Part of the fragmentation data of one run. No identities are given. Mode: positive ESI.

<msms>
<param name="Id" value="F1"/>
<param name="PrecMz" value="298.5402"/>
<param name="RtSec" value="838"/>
<mz_values>101.101 102.116 109.021 133.058 148.116 217.991 252.780 263.022 267.210 279.220</mz_values>
<intensity_values>41 93 41 76 58 47 75 100 42 88</intensity_values>
</msms>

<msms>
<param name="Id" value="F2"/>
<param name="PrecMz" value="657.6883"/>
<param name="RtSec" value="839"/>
<mz_values>319.213 375.262 383.175 459.228 467.255 592.442 639.267 640.306 641.393 647.721</mz_values>
<intensity_values>90 31 12 35 11 11 19 100 59 36</intensity_values>
</msms>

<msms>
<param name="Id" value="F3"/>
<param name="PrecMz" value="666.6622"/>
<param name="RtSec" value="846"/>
<mz_values>283.271 284.242 309.301 310.270 311.304</mz_values>
<intensity_values>84 25 100 13 6</intensity_values>
</msms>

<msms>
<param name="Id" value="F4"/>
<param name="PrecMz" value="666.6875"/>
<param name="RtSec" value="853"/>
<mz_values>283.283 284.347 309.297 310.295 311.293 381.291 552.232 553.303 608.299 609.325</mz_values>
<intensity_values>100 11 81 19 18 15 15 14 25 26</intensity_values>
</msms>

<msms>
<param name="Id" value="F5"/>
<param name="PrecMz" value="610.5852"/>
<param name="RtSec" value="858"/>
<mz_values>268.951 269.970 284.973 355.027 356.039 357.049</mz_values>
<intensity_values>13 4 10 100 26 11</intensity_values>
</msms>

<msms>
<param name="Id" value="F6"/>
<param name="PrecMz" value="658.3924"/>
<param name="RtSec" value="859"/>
<mz_values>319.203 320.226 375.236 383.255 459.250 460.290 639.340 640.346 641.293 642.286</mz_values>
<intensity_values>87 19 29 19 48 15 24 100 73 23</intensity_values>
</msms>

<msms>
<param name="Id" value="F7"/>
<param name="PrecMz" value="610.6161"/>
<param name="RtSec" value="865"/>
<mz_values>268.919 284.998 355.050 356.018 357.010</mz_values>
<intensity_values>10 8 100 28 17</intensity_values>
</msms>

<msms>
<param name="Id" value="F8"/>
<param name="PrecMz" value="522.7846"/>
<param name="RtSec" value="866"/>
<mz_values>151.113 269.307 270.314 271.272 298.346 475.969 504.230 505.311 506.330 507.283</mz_values>
<intensity_values>7 6 63 9 100 5 12 21 10 11</intensity_values>
</msms>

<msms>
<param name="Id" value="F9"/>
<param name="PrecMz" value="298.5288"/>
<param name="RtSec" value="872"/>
<mz_values>115.053 155.053 175.054 193.147 234.147 240.209 251.178 268.261 279.224 280.139</mz_values>
<intensity_values>65 38 38 95 68 52 46 100 79 38</intensity_values>
</msms>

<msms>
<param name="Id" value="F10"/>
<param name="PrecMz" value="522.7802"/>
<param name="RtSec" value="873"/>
<mz_values>270.330 283.204 298.361 299.342 479.142 503.311 504.253 505.320 506.228 507.322</mz_values>
<intensity_values>64 15 100 23 26 22 28 47 24 26</intensity_values>
</msms>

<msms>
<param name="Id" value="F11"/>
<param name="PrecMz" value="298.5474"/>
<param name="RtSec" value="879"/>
<mz_values>111.084 133.154 139.084 219.272 240.303 250.803 252.882 255.109 269.314 280.991</mz_values>
<intensity_values>30 82 46 100 47 62 35 78 59 88</intensity_values>
</msms>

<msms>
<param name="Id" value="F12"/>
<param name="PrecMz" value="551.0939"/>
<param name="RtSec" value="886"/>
<mz_values>283.127 298.356 299.339 341.230 534.557 535.395</mz_values>
<intensity_values>9 100 17 5 6 100</intensity_values>
</msms>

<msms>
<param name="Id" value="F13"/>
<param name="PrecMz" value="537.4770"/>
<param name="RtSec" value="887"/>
<mz_values>197.119 255.124 256.102 283.249 325.155 491.371 492.358 517.273 519.448 520.561</mz_values>
<intensity_values>12 100 10 6 8 34 8 8 6 7</intensity_values>
</msms>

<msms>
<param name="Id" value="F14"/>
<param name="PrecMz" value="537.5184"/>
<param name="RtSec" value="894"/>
<mz_values>197.127 255.102 256.080 325.143 491.333 497.292 518.238 519.360 520.442 521.268</mz_values>
<intensity_values>16 100 16 17 16 12 11 21 13 13</intensity_values>
</msms>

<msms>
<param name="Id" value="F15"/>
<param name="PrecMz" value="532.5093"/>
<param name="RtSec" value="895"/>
<mz_values>323.275 324.262 514.324 515.277 516.255</mz_values>
<intensity_values>10 4 5 100 29</intensity_values>
</msms>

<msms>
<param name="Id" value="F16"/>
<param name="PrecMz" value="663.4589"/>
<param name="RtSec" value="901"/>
<mz_values>283.247 284.276 405.209 489.354 495.251 496.267 551.279 552.290 607.344 608.317</mz_values>
<intensity_values>31 7 7 20 29 10 84 31 100 33</intensity_values>
</msms>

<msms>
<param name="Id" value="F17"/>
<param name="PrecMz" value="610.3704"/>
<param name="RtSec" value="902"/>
<mz_values>268.947 284.965 355.008 356.024 357.022 591.347</mz_values>
<intensity_values>10 7 100 18 11 6</intensity_values>
</msms>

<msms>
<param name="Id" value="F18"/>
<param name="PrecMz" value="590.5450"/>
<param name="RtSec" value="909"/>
<mz_values>255.214 283.222 323.306 324.297 381.316 572.150 572.508 573.268 574.248 574.934</mz_values>
<intensity_values>11 11 100 24 4 5 10 94 27 4</intensity_values>
</msms>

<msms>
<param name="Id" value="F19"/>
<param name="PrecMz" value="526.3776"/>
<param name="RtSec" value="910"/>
<mz_values>221.157 315.228 327.153 328.181 399.183 507.177 507.445 508.341 509.338 510.330</mz_values>
<intensity_values>6 5 92 11 21 5 9 9 100 22</intensity_values>
</msms>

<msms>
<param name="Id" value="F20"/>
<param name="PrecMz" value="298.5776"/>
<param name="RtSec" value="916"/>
<mz_values>137.116 162.835 175.162 186.991 194.990 219.083 235.147 279.115 281.047 281.257</mz_values>
<intensity_values>42 41 100 54 40 45 50 44 42 41</intensity_values>
</msms>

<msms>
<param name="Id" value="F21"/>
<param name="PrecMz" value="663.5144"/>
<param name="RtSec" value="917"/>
<mz_values>495.266 496.267 551.295 552.282 607.338 608.312</mz_values>
<intensity_values>31 18 100 36 98 34</intensity_values>
</msms>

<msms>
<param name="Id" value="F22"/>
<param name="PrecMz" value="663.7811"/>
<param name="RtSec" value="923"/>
<mz_values>495.238 496.259 551.295 552.292 553.298 607.332 608.314</mz_values>
<intensity_values>26 16 100 32 6 99 33</intensity_values>
</msms>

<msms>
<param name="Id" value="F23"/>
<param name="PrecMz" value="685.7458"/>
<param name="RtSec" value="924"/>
<mz_values>284.991 291.178 429.091 515.329 516.397 548.650 585.430 668.362 669.255 670.085</mz_values>
<intensity_values>9 9 45 37 9 13 7 100 21 21</intensity_values>
</msms>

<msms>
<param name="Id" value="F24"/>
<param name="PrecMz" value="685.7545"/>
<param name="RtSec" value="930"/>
<mz_values>353.084 428.964 528.961 533.714 547.315 554.306 616.397 667.350 668.303 669.346</mz_values>
<intensity_values>27 26 28 17 18 19 17 20 100 47</intensity_values>
</msms>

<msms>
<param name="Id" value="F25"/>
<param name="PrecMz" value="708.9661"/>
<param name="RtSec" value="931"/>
<mz_values>551.319 607.343 608.318 663.397 664.405</mz_values>
<intensity_values>4 23 17 100 37</intensity_values>
</msms>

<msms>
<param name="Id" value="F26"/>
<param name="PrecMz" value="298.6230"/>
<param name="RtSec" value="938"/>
<mz_values>139.121 149.085 168.053 173.084 195.210 199.053 212.204 238.147 250.972 280.242</mz_values>
<intensity_values>42 94 47 58 100 66 56 56 72 37</intensity_values>
</msms>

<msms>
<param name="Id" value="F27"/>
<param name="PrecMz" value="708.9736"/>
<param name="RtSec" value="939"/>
<mz_values>551.316 607.359 608.361 663.394 664.367 665.471</mz_values>
<intensity_values>4 30 20 100 40 4</intensity_values>
</msms>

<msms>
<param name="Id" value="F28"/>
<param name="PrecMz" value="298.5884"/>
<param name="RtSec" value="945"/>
<mz_values>113.022 129.141 133.930 181.144 194.897 226.117 253.109 260.835 261.275 281.192</mz_values>
<intensity_values>30 18 22 30 32 37 21 29 19 100</intensity_values>
</msms>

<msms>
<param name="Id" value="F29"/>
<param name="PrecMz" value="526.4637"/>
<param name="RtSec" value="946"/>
<mz_values>177.070 283.172 315.207 327.171 328.166 507.310 508.367 509.295 510.347 511.250</mz_values>
<intensity_values>7 5 7 89 15 4 9 100 27 4</intensity_values>
</msms>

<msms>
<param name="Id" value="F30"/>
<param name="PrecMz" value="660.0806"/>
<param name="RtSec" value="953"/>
<mz_values>281.302 321.236 377.272 459.221 639.628 640.376 640.607 641.291 646.115 646.444</mz_values>
<intensity_values>48 100 57 52 32 20 24 75 25 36</intensity_values>
</msms>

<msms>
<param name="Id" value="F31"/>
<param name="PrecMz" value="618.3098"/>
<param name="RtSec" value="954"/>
<mz_values>255.213 269.254 281.263 283.266 284.247 309.275 499.350 599.340 600.437</mz_values>
<intensity_values>10 16 15 100 13 7 9 15 6</intensity_values>
</msms>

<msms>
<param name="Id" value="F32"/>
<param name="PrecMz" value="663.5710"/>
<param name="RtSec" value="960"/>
<mz_values>495.250 496.269 543.417 551.288 552.281 607.300 608.260</mz_values>
<intensity_values>33 18 4 93 34 100 28</intensity_values>
</msms>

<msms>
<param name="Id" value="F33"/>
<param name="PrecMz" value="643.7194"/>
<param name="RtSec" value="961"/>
<mz_values>291.069 307.236 309.279 389.242 415.667 425.268 447.269 459.255 599.225 625.376</mz_values>
<intensity_values>24 22 100 17 16 21 22 27 17 46</intensity_values>
</msms>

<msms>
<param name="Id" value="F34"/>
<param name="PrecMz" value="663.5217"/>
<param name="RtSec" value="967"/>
<mz_values>233.077 297.206 495.245 496.324 549.307 551.266 552.261 607.312 608.335 650.957</mz_values>
<intensity_values>4 4 31 23 5 92 29 100 31 6</intensity_values>
</msms>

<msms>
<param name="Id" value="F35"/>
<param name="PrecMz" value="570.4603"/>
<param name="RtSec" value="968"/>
<mz_values>283.256 309.233 327.203 371.195 372.163 550.544 551.460 552.413 553.288 554.307</mz_values>
<intensity_values>7 7 6 100 19 13 7 8 77 21</intensity_values>
</msms>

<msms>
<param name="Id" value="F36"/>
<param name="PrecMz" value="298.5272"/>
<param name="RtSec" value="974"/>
<mz_values>175.084 235.116 253.116 255.022 256.144 261.206 263.017 263.180 279.157 280.022</mz_values>
<intensity_values>47 36 59 45 54 49 100 44 78 37</intensity_values>
</msms>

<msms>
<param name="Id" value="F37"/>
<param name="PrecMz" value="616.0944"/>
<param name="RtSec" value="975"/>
<mz_values>281.226 282.315 309.266 310.215 311.220 415.212 416.211 597.350 598.296 599.336</mz_values>
<intensity_values>95 13 50 11 12 100 21 81 26 12</intensity_values>
</msms>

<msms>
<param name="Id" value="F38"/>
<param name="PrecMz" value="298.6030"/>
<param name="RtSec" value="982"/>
<mz_values>153.053 165.116 166.928 172.084 209.053 240.303 253.116 262.209 268.303 278.863</mz_values>
<intensity_values>63 33 25 29 70 28 100 41 25 56</intensity_values>
</msms>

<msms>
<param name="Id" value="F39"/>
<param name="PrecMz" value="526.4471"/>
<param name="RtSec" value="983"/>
<mz_values>177.078 221.105 327.176 328.181 507.337 508.441 509.304 510.302</mz_values>
<intensity_values>6 5 84 14 9 6 100 24</intensity_values>
</msms>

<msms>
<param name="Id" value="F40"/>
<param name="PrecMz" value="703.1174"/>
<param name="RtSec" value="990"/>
<mz_values>364.262 419.165 503.165 519.842 569.380 600.244 683.360 684.421 685.277 701.389</mz_values>
<intensity_values>48 19 24 18 47 19 70 93 31 100</intensity_values>
</msms>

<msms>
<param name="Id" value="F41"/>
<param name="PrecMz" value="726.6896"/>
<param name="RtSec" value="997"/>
<mz_values>309.139 367.180 502.130 543.412 561.298 632.324 681.406 682.384 714.031 723.550</mz_values>
<intensity_values>5 5 6 5 16 5 100 41 6 7</intensity_values>
</msms>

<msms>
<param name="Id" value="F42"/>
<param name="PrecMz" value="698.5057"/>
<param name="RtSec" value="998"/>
<mz_values>233.064 408.847 678.646 679.548 680.598 681.466 682.384 684.776 684.940 685.486</mz_values>
<intensity_values>8 5 7 5 5 100 80 24 7 11</intensity_values>
</msms>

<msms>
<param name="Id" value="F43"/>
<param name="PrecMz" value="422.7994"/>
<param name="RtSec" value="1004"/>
<mz_values>134.120 148.117 239.087 322.275 336.266 337.246 350.291 351.306 405.317 407.234</mz_values>
<intensity_values>22 12 8 8 100 37 9 6 14 22</intensity_values>
</msms>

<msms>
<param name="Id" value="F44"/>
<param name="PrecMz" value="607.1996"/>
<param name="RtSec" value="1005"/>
<mz_values>269.198 270.225 283.295 323.331 495.218 496.257 551.284 588.253 591.273 605.345</mz_values>
<intensity_values>62 49 24 39 79 35 100 19 20 29</intensity_values>
</msms>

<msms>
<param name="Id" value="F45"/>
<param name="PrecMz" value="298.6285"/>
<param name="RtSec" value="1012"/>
<mz_values>153.053 197.147 203.053 217.147 227.178 239.027 253.044 271.192 279.152 280.270</mz_values>
<intensity_values>41 51 70 46 45 39 100 45 38 81</intensity_values>
</msms>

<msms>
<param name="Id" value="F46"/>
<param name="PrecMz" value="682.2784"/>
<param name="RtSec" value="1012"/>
<mz_values>233.164 291.094 389.191 407.048 461.290 505.311 556.251 658.321 671.078 679.368</mz_values>
<intensity_values>100 94 56 53 59 52 72 66 52 60</intensity_values>
</msms>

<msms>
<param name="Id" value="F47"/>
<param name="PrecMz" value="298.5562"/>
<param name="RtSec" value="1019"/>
<mz_values>148.991 153.021 180.024 184.177 201.991 219.178 225.109 262.116 279.230 280.327</mz_values>
<intensity_values>35 21 39 24 32 43 40 45 100 60</intensity_values>
</msms>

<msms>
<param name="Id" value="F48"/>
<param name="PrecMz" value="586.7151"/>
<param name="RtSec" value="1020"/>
<mz_values>474.298 475.283 530.321 531.309</mz_values>
<intensity_values>74 29 100 29</intensity_values>
</msms>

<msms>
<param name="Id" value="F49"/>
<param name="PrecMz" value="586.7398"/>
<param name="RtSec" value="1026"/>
<mz_values>281.279 283.249 371.179 372.166 474.292 475.273 530.302 531.316 568.361 569.386</mz_values>
<intensity_values>29 19 10 10 67 22 100 21 15 12</intensity_values>
</msms>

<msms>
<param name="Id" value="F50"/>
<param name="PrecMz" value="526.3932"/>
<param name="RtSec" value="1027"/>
<mz_values>177.121 327.173 328.172 507.347 508.442 509.297 510.320</mz_values>
<intensity_values>5 100 15 6 7 98 25</intensity_values>
</msms>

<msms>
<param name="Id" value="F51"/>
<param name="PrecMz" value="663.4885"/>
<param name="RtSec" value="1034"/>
<mz_values>495.257 496.211 543.350 551.290 552.274 607.300 608.306</mz_values>
<intensity_values>40 20 10 100 34 100 32</intensity_values>
</msms>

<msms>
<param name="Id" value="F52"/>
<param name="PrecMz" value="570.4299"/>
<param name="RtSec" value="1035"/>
<mz_values>177.106 221.163 327.149 371.187 372.146 551.156 552.274 553.334 554.392 560.651</mz_values>
<intensity_values>5 4 7 100 16 6 5 75 19 6</intensity_values>
</msms>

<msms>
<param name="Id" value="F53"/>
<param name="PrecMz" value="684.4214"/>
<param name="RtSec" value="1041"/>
<mz_values>268.959 355.069 355.993 358.908 429.013 429.990 431.041 666.614 667.552 668.366</mz_values>
<intensity_values>8 23 6 5 100 21 8 14 5 7</intensity_values>
</msms>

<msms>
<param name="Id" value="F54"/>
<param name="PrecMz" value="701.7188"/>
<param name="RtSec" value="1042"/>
<mz_values>233.141 355.075 367.147 482.269 503.319 598.172 656.475 682.319 682.614 683.393</mz_values>
<intensity_values>54 33 34 33 32 31 44 100 53 89</intensity_values>
</msms>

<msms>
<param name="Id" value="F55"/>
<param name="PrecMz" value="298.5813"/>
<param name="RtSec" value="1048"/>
<mz_values>195.020 218.116 225.094 252.927 253.154 261.950 262.118 263.147 270.215 279.122</mz_values>
<intensity_values>72 58 64 66 100 41 79 45 48 80</intensity_values>
</msms>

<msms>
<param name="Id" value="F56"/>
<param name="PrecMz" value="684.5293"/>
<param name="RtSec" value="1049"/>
<mz_values>268.952 355.040 358.970 359.940 360.975 429.040 430.009 431.008 666.593 667.616</mz_values>
<intensity_values>7 28 5 5 5 100 25 12 12 8</intensity_values>
</msms>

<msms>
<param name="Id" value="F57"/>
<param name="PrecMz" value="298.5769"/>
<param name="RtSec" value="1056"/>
<mz_values>129.084 133.052 140.076 207.115 208.118 225.147 241.085 252.847 256.252 271.241</mz_values>
<intensity_values>23 36 25 27 26 35 26 100 48 21</intensity_values>
</msms>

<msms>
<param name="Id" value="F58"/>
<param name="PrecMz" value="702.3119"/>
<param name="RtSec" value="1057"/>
<mz_values>233.108 291.151 475.393 621.359 682.615 683.391 683.646 684.477 685.551 689.328</mz_values>
<intensity_values>31 14 14 14 100 32 16 28 33 18</intensity_values>
</msms>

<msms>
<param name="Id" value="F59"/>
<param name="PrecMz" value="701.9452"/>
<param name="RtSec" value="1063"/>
<mz_values>309.215 552.710 654.371 656.605 665.529 682.473 682.682 683.564 684.323 684.608</mz_values>
<intensity_values>19 15 15 15 13 100 26 67 25 16</intensity_values>
</msms>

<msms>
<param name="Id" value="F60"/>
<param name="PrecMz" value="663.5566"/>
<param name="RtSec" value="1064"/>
<mz_values>227.217 495.239 496.252 543.353 549.230 551.297 552.293 553.278 607.299 608.325</mz_values>
<intensity_values>4 25 16 9 6 88 32 5 100 27</intensity_values>
</msms>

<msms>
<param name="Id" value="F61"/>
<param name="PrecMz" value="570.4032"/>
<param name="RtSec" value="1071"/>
<mz_values>271.080 371.210 372.200 502.010 550.580 551.388 552.191 552.695 553.323 554.313</mz_values>
<intensity_values>9 100 14 11 7 10 9 7 75 20</intensity_values>
</msms>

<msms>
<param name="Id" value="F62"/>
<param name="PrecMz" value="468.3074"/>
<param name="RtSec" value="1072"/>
<mz_values>283.121 337.101 339.175 418.308 419.245 449.183 449.395 450.265 450.821 451.269</mz_values>
<intensity_values>38 22 21 14 14 84 15 30 15 100</intensity_values>
</msms>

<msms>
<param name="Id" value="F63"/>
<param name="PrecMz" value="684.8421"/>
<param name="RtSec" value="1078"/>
<mz_values>282.275 429.037 648.597 666.629 667.642 668.396 668.654</mz_values>
<intensity_values>5 11 11 100 53 7 5</intensity_values>
</msms>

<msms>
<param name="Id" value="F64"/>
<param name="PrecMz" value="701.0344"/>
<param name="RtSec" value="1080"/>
<mz_values>646.568 664.616 665.653 682.637 683.601 684.523</mz_values>
<intensity_values>4 14 6 100 41 5</intensity_values>
</msms>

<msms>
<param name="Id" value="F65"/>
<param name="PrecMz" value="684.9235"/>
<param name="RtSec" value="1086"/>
<mz_values>428.992 648.610 666.654 667.620 668.409 668.719</mz_values>
<intensity_values>6 7 100 39 12 5</intensity_values>
</msms>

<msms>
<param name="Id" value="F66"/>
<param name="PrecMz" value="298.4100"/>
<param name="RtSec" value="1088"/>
<mz_values>133.142 180.028 185.917 198.951 254.304 261.218 279.154 279.958 280.224 296.909</mz_values>
<intensity_values>40 90 42 73 55 70 100 59 57 50</intensity_values>
</msms>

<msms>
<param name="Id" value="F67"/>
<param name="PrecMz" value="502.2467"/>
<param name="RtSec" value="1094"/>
<mz_values>177.027 283.168 379.984 382.914 420.034 432.948 455.991 473.100 475.037 483.223</mz_values>
<intensity_values>13 42 20 15 100 13 14 30 24 31</intensity_values>
</msms>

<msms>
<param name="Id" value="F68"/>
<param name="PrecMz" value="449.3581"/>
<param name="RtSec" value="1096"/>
<mz_values>191.030 285.125 286.044 321.907 403.179 404.985 421.166 426.751 430.764 431.095</mz_values>
<intensity_values>21 50 9 11 10 10 25 9 10 100</intensity_values>
</msms>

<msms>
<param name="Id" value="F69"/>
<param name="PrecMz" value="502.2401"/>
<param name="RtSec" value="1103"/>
<mz_values>283.094 380.021 381.990 398.996 419.081 420.029 473.056 474.143 475.124 484.139</mz_values>
<intensity_values>28 17 13 18 17 100 41 39 28 17</intensity_values>
</msms>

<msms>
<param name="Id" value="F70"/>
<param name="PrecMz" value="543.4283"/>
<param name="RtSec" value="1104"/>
<mz_values>520.034 520.861 521.110 521.702 521.946 522.349 522.642 523.208 523.565 524.254</mz_values>
<intensity_values>100 38 36 59 37 93 42 76 40 54</intensity_values>
</msms>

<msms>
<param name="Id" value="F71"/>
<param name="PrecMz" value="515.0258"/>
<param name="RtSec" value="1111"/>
<mz_values>374.017 433.050 434.074 475.986 487.045 491.773 496.156 498.232 501.037 507.730</mz_values>
<intensity_values>16 100 32 16 19 18 18 16 21 15</intensity_values>
</msms>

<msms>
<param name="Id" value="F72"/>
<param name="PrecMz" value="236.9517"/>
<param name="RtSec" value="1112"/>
<mz_values>118.036 150.022 175.168 177.049 189.050 195.018 207.094 217.114 218.086 219.012</mz_values>
<intensity_values>100 13 6 15 10 19 7 29 15 13</intensity_values>
</msms>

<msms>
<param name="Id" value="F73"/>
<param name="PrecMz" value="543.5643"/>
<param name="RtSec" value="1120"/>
<mz_values>520.024 520.931 521.391 521.876 522.183 522.607 522.904 523.201 523.651 525.121</mz_values>
<intensity_values>100 67 44 77 48 74 59 42 26 27</intensity_values>
</msms>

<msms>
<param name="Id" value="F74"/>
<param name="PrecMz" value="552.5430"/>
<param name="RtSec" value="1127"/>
<mz_values>361.869 473.907 492.284 492.565 499.005 500.479 501.995 523.119 523.476 529.773</mz_values>
<intensity_values>100 17 13 21 13 13 20 14 13 12</intensity_values>
</msms>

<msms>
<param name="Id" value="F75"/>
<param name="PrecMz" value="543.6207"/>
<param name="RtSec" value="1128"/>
<mz_values>520.026 520.873 521.270 521.627 522.044 522.417 522.717 522.949 523.575 525.141</mz_values>
<intensity_values>100 40 71 88 72 45 38 43 43 48</intensity_values>
</msms>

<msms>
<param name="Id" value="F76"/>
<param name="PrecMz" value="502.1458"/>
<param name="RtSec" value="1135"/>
<mz_values>283.109 374.047 380.043 381.993 419.001 420.056 473.231 474.095 475.022 483.246</mz_values>
<intensity_values>42 29 20 21 21 100 45 18 16 23</intensity_values>
</msms>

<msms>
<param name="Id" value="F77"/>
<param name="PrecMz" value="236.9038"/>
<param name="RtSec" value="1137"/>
<mz_values>108.034 118.096 147.074 150.010 177.049 177.947 189.207 195.010 207.112 217.161</mz_values>
<intensity_values>5 100 5 8 4 5 5 21 10 36</intensity_values>
</msms>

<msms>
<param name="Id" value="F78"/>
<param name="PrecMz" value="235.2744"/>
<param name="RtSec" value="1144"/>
<mz_values>161.084 163.043 175.118 189.245 189.987 191.018 205.051 207.080 215.120 217.120</mz_values>
<intensity_values>45 41 41 49 53 46 41 68 100 81</intensity_values>
</msms>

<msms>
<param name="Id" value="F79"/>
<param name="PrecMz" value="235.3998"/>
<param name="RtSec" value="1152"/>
<mz_values>130.992 161.116 173.151 174.996 189.214 191.139 199.250 215.134 216.953 217.196</mz_values>
<intensity_values>44 56 70 84 37 63 58 100 50 44</intensity_values>
</msms>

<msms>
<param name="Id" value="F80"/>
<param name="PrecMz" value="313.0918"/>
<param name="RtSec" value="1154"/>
<mz_values>103.115 109.148 123.131 139.178 257.184 283.776 295.056 296.089 297.048 302.928</mz_values>
<intensity_values>60 100 46 37 71 37 44 51 52 39</intensity_values>
</msms>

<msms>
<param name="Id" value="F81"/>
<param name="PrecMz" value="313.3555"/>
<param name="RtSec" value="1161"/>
<mz_values>109.136 123.142 139.178 239.109 257.282 258.095 293.836 295.211 296.339 299.992</mz_values>
<intensity_values>62 26 28 56 74 70 36 34 58 100</intensity_values>
</msms>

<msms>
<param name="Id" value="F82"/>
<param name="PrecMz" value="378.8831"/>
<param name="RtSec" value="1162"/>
<mz_values>157.076 159.093 171.107 196.871 197.232 251.140 253.264 293.161 295.141 309.366</mz_values>
<intensity_values>100 57 69 47 48 81 49 45 95 90</intensity_values>
</msms>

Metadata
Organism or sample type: Fungi
Mass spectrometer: amaZon X
Preparation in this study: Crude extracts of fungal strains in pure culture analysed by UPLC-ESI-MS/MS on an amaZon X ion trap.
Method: UPLC-ESI-MS/MS, amaZon X
Material: crude extract of pure fungal culture
Setting: root endosphere isolate
Title: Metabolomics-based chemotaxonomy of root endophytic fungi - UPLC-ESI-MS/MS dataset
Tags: Endophytes, Fungi
Accession: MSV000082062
